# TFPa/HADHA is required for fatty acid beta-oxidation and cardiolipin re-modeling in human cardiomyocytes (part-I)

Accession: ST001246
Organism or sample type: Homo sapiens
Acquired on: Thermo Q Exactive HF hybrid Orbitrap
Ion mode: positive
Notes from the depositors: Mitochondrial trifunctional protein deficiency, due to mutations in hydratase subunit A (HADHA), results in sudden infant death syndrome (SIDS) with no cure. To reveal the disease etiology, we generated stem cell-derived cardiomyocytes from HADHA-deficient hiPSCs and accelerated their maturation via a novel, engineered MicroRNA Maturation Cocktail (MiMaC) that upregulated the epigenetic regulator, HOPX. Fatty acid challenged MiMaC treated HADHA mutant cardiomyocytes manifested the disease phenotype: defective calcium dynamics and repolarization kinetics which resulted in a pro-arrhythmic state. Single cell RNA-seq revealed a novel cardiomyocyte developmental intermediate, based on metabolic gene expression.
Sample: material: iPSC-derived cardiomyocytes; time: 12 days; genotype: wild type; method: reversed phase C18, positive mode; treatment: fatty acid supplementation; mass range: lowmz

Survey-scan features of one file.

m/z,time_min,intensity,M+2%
214.1088,8.36,2.8e5,-
198.1767,8.36,2.3e5,-
214.1053,8.38,4.5e5,-
142.0039,8.38,2.4e5,-
149.0164,8.38,2.0e5,-
214.1476,8.38,1.8e5,-
279.1736,8.41,2.4e5,-
552.4902,8.43,1.5e6,-
214.9533,8.43,1.9e5,-
812.6555,8.45,6.7e5,23
817.6108,8.45,5.0e5,20
795.6280,8.45,2.4e5,-
190.0499,8.45,1.9e5,-
214.0740,8.46,4.2e5,-
130.1533,8.48,2.1e5,-
135.0838,8.51,5.9e5,-
254.8239,8.51,2.1e5,-
213.1606,8.52,2.2e5,-
225.2093,8.53,8.1e5,-
227.2064,8.53,2.5e5,-
196.8652,8.53,1.9e5,-
575.5370,8.54,2.5e5,-
214.9529,8.54,1.9e5,-
214.0706,8.55,2.5e5,-
214.0334,8.55,2.0e5,-
579.2931,8.56,6.4e5,-
848.7274,8.56,2.4e5,-
750.5575,8.56,2.3e5,-
239.2247,8.59,2.8e5,-
132.1383,8.59,7.9e5,-
342.1679,8.59,2.0e5,-
156.1132,8.60,1.1e6,-
130.1617,8.60,5.7e5,-
129.1023,8.61,6.2e5,-
214.0706,8.63,2.3e5,-
213.2307,8.65,2.2e5,-
130.1543,8.65,1.8e5,-
256.8206,8.66,2.9e5,-
323.1966,8.66,6.3e5,-
213.1910,8.66,3.2e5,-
279.1736,8.66,3.1e5,-
277.9104,8.66,1.8e5,-
214.1017,8.67,9.2e5,-
429.2402,8.71,2.2e5,-
636.6650,8.72,2.4e5,-
130.1534,8.74,2.4e5,-
135.0838,8.75,5.3e5,-
218.9198,8.75,2.1e5,-
213.2321,8.76,2.0e5,-
149.0163,8.77,2.4e5,-
198.1766,8.77,2.0e5,-
210.3126,8.77,1.8e5,-
797.7850,8.79,2.6e5,-
214.0706,8.82,2.7e5,-
218.0845,8.82,1.9e5,-
952.8109,8.83,4.2e5,-
938.7955,8.83,1.9e5,-
864.6984,8.83,1.9e5,-
887.6884,8.84,1.9e6,21
573.4877,8.84,6.7e5,-
910.7562,8.84,5.9e5,-
966.8257,8.84,4.3e5,29
623.5034,8.84,3.8e5,-
903.6618,8.84,3.6e5,-
865.7049,8.84,2.1e5,-
213.2305,8.85,2.5e5,-
214.9537,8.85,2.5e5,-
909.7444,8.86,7.6e5,-
197.0808,8.86,4.1e5,-
220.6793,8.86,2.2e5,-
760.5846,8.87,2.6e5,-
200.0738,8.88,6.4e5,-
393.2901,8.88,4.3e5,-
214.1017,8.89,9.6e5,-
214.1088,8.89,2.4e5,-
601.5100,8.90,1.5e6,3
331.2482,8.90,2.4e5,-
663.4535,8.91,2.5e5,-
198.1767,8.91,2.4e5,-
190.0499,8.91,2.1e5,-
366.2850,8.91,2.0e5,-
279.1447,8.91,3.3e5,-
730.6496,8.92,2.9e5,-
214.0310,8.94,2.0e5,-
409.3829,8.94,2.5e5,-
797.7850,8.94,2.3e5,-
731.6534,8.94,1.8e5,-
130.1614,8.95,4.6e5,-
464.3734,8.95,4.0e5,-
532.4393,8.95,3.5e5,-
1014.8080,8.95,2.9e5,-
156.1132,8.96,1.4e6,-
236.1676,8.96,1.1e6,-
415.2116,8.96,2.0e5,-
192.0736,8.96,1.8e5,-
353.2518,8.97,2.7e5,-
198.1766,8.98,2.2e5,-
625.5192,8.99,6.0e5,-
149.0163,8.99,2.2e5,-
130.1533,9.00,1.9e5,-
626.6081,9.02,2.6e5,-
226.2167,9.02,1.8e5,-
279.1735,9.02,3.6e5,-
338.3416,9.02,2.6e5,-
210.0842,9.02,2.0e5,-
135.0838,9.03,5.2e5,-
130.1614,9.04,5.0e5,-
214.0327,9.04,3.3e5,-
414.2696,9.05,5.6e5,-
239.2247,9.06,2.2e5,-
130.1648,9.07,2.7e5,-
413.2662,9.07,2.3e6,-
216.9228,9.07,4.1e5,-
579.2929,9.07,3.1e5,-
130.1533,9.07,2.3e5,-
450.3578,9.07,2.0e5,-
317.1148,9.08,5.5e5,-
213.2330,9.08,1.8e5,-
198.1767,9.10,2.6e5,-
214.1475,9.10,1.8e5,-
850.7067,9.12,4.6e5,26
435.3217,9.12,3.5e5,-
213.1910,9.12,3.1e5,-
226.9513,9.12,2.8e5,-
691.4183,9.12,2.2e5,-
214.1088,9.13,2.4e5,-
409.3828,9.15,3.9e5,-
227.2063,9.15,2.4e5,-
150.0267,9.15,2.4e6,-
130.1533,9.15,2.2e5,-
130.1617,9.17,5.0e5,-
706.6498,9.17,2.7e5,-
797.7855,9.18,5.2e5,-
214.0706,9.20,2.5e5,-
919.7575,9.20,2.2e5,-
573.4876,9.20,2.0e5,-
419.3153,9.20,2.5e5,-
757.6129,9.21,1.7e6,19
844.7195,9.21,2.3e5,-
799.7969,9.21,2.0e5,-
214.1450,9.23,1.8e5,-
892.7392,9.24,2.8e5,-
918.7539,9.24,2.6e5,-
760.5846,9.25,1.8e5,-
129.1023,9.25,6.1e5,-
139.1230,9.25,4.8e5,-
750.5580,9.27,2.8e5,-
908.7432,9.28,1.7e6,26
627.5349,9.28,1.5e6,-
907.7287,9.28,1.5e6,-
197.0809,9.28,1.3e6,-
965.8151,9.28,1.1e6,6
887.6800,9.28,8.2e5,-
936.7805,9.28,6.8e5,33
816.7081,9.28,6.5e5,-
922.7635,9.28,4.4e5,-
467.3159,9.28,3.8e5,-
220.1754,9.28,3.5e5,-
220.4263,9.28,2.7e5,-
399.2530,9.28,2.5e5,-
535.3784,9.28,2.4e5,-
220.1821,9.28,2.4e5,-
713.5507,9.28,2.2e5,-
455.3160,9.28,2.1e5,-
603.4406,9.28,2.0e5,-
781.6129,9.28,1.9e5,-
671.5037,9.28,1.7e5,-
645.4881,9.28,2.0e5,-
964.8116,9.30,1.4e6,-
901.6466,9.30,2.9e5,24
210.0584,9.30,2.3e5,-
888.6826,9.30,1.9e5,-
921.7451,9.31,2.5e5,-
842.7234,9.31,4.7e5,-
825.8172,9.31,3.7e5,-
625.5188,9.32,2.2e5,-
740.6768,9.32,1.8e5,-
149.0303,9.33,2.2e5,-
149.0162,9.33,2.1e5,-
190.0498,9.33,2.1e5,-
896.7600,9.33,1.9e5,-
944.7704,9.33,1.2e6,26
970.7861,9.33,4.5e5,45
640.6240,9.33,4.0e5,-
949.7254,9.33,2.6e5,-
826.8202,9.33,2.5e5,-
1014.8476,9.33,2.0e5,-
130.1529,9.34,1.9e5,-
130.1613,9.36,5.4e5,-
214.1087,9.36,2.3e5,-
129.1023,9.37,6.4e5,-
213.2307,9.37,1.9e5,-
214.9543,9.37,1.8e5,-
766.6913,9.37,3.0e5,-
371.2404,9.37,2.8e5,-
873.6944,9.37,2.5e5,-
450.3580,9.38,2.0e5,-
868.7391,9.38,6.7e5,25
130.1534,9.38,2.1e5,-
832.6969,9.39,6.4e5,23
